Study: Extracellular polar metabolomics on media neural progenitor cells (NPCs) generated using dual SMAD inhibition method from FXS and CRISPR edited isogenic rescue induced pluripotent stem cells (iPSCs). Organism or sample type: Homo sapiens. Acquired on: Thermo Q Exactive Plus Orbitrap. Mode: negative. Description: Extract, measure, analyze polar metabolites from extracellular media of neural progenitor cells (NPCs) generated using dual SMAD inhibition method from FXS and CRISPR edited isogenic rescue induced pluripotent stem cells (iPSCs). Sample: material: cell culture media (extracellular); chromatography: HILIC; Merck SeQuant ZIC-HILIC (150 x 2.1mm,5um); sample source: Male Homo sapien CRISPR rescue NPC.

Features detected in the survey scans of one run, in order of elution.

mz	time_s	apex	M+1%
193.072	446	2.6e5	-
140.045	446	2.6e5	-
138.030	446	2.5e5	-
139.050	446	2.5e5	-
243.100	446	2.2e5	-
96.055	446	2.0e5	-
133.059	446	1.8e5	-
230.104	446	1.8e5	-
147.030	446	1.8e5	-
232.084	446	1.7e5	-
156.056	446	1.7e5	-
229.084	446	1.7e5	-
241.084	446	1.5e5	-
226.073	446	1.4e5	-
224.094	446	1.3e5	-
165.040	446	1.3e5	-
223.073	446	1.2e5	-
147.055	446	1.2e5	-
252.100	446	1.2e5	-
170.046	446	1.2e5	-
251.105	446	1.1e5	-
257.116	446	1.1e5	-
269.116	446	1.0e5	-
264.100	446	9.3e4	-
231.100	446	7.9e4	-
227.069	446	7.8e4	-
259.095	446	7.4e4	-
226.109	446	7.4e4	-
225.054	446	7.3e4	-
229.049	446	7.3e4	-
180.859	446	7.1e4	-
270.111	446	6.4e4	-
240.100	446	6.2e4	-
239.069	446	6.1e4	-
257.079	446	6.1e4	-
238.073	446	6.1e4	-
163.839	448	6.5e5	-
166.834	448	4.8e5	-
211.931	448	4.5e5	-
275.935	448	2.1e5	-
335.902	448	1.4e5	-
140.985	448	9.0e4	-
366.969	448	7.2e4	-
315.905	448	7.0e4	-
363.023	448	5.2e5	15
336.899	448	5.2e5	27
311.912	448	2.8e5	-
329.923	448	2.8e5	-
362.027	448	1.3e5	-
276.932	449	7.2e5	-
136.876	449	7.2e5	-
165.836	449	6.4e5	-
257.925	449	3.4e5	-
140.871	449	2.7e5	-
210.938	449	1.2e5	-
223.027	449	1.0e5	-
441.000	449	8.4e4	20
371.136	449	6.7e4	-
292.005	449	5.8e4	-
286.047	449	1.4e5	-
154.946	450	6.4e5	-
133.886	450	5.6e5	-
207.068	450	2.2e5	-
108.019	450	2.2e5	-
259.921	450	2.0e5	21
277.931	450	1.5e5	-
112.922	450	1.4e5	-
267.035	450	1.3e5	-
178.072	450	1.1e5	-
166.017	450	1.0e5	-
108.901	450	8.2e4	-
120.995	450	8.1e4	-
371.009	450	6.8e4	-
288.877	450	6.4e4	-
89.036	450	6.3e4	-
154.050	450	5.8e4	-
301.099	451	6.2e4	-
198.954	452	4.9e5	-
289.909	452	2.6e5	14
148.863	452	2.5e5	-
78.958	452	1.7e5	-
510.876	452	1.4e5	30
213.089	452	1.4e5	-
156.042	452	1.4e5	-
197.957	452	1.1e5	-
191.057	452	1.1e5	-
280.104	452	9.5e4	13
396.865	452	9.4e4	35
161.082	452	9.2e4	-
278.929	452	9.0e4	-
174.946	452	8.9e4	-
328.925	452	8.8e4	-
92.959	452	8.5e4	-
191.093	452	7.6e4	-
199.953	452	6.7e4	-
334.913	452	6.3e4	-
346.891	452	5.2e5	19
260.918	452	1.1e5	-
73.028	453	6.3e5	-
246.057	453	6.2e5	10
234.921	453	5.2e5	-
290.906	453	1.8e5	-
279.039	453	1.6e5	-
311.902	453	1.5e5	-
371.868	453	1.4e5	-
150.886	453	8.8e4	-
368.883	453	7.1e4	-
287.912	454	6.0e5	-
295.050	454	5.3e5	-
346.879	454	5.2e5	22
255.822	454	5.1e5	-
257.819	454	4.6e5	-
268.901	454	3.5e5	-
333.011	454	1.9e5	-
331.014	454	1.9e5	-
297.047	454	1.9e5	-
259.816	454	1.5e5	-
270.899	454	1.3e5	-
424.856	454	1.3e5	26
221.842	454	1.1e5	-
508.813	454	9.5e4	36
579.208	454	8.9e4	-
144.869	455	6.1e5	-
131.036	455	3.9e5	-
110.925	455	1.7e5	-
442.867	455	1.5e5	23
484.880	455	1.4e5	31
430.836	455	1.3e5	31
312.899	455	1.2e5	-
126.902	455	1.2e5	-
200.093	455	1.1e5	-
150.041	455	1.1e5	-
234.929	455	1.0e5	-
252.942	455	9.3e4	-
352.858	455	7.9e4	-
252.065	455	6.0e4	-
364.889	455	6.6e5	26
292.892	455	6.3e5	-
370.869	455	5.0e5	-
388.892	455	9.8e4	-
281.036	455	5.9e4	-
146.866	456	6.9e5	-
196.064	456	2.7e5	-
348.888	456	2.5e5	14
199.018	456	1.7e5	-
293.891	456	1.3e5	-
187.097	456	1.3e5	-
137.939	456	1.2e5	-
288.916	456	1.2e5	-
294.888	456	1.1e5	-
372.865	456	1.0e5	11
269.901	456	9.6e4	-
264.781	456	7.0e4	-
359.075	456	5.8e4	-
197.022	458	5.0e5	-
86.939	458	2.5e5	-
121.032	458	2.2e5	-
103.002	458	1.7e5	-
438.985	458	1.6e5	-
306.077	458	1.3e5	-
132.041	458	1.2e5	-
134.053	458	1.1e5	-
172.035	458	1.0e5	-
268.801	458	6.9e4	-
170.081	458	6.7e4	-
318.010	458	3.9e5	-
345.080	458	8.6e4	-
262.784	458	7.3e4	-
361.007	459	6.7e5	14
118.903	459	6.6e5	-
130.929	459	5.7e5	-
215.020	459	4.5e5	-
105.018	459	4.1e5	-
282.034	459	3.1e5	-
160.896	459	2.4e5	-
136.862	459	2.4e5	-
162.893	459	2.4e5	-
120.900	459	2.2e5	-
360.011	459	1.8e5	-
131.044	459	1.5e5	-
143.047	459	1.2e5	-
265.019	459	6.7e4	-
230.904	459	8.1e4	-
134.864	460	4.4e5	-
102.018	460	1.1e5	-
168.066	460	9.5e4	-
139.039	460	9.4e4	-
156.029	460	8.8e4	-
171.102	460	8.0e4	-
369.121	461	2.8e5	13
217.018	462	2.9e5	-
91.029	462	2.7e5	-
171.077	462	1.9e5	-
260.980	462	1.8e5	-
170.832	462	1.4e5	-
201.801	462	1.4e5	-
179.034	462	1.2e5	-
171.830	462	1.2e5	-
135.894	462	9.3e4	-
152.034	462	9.2e4	-
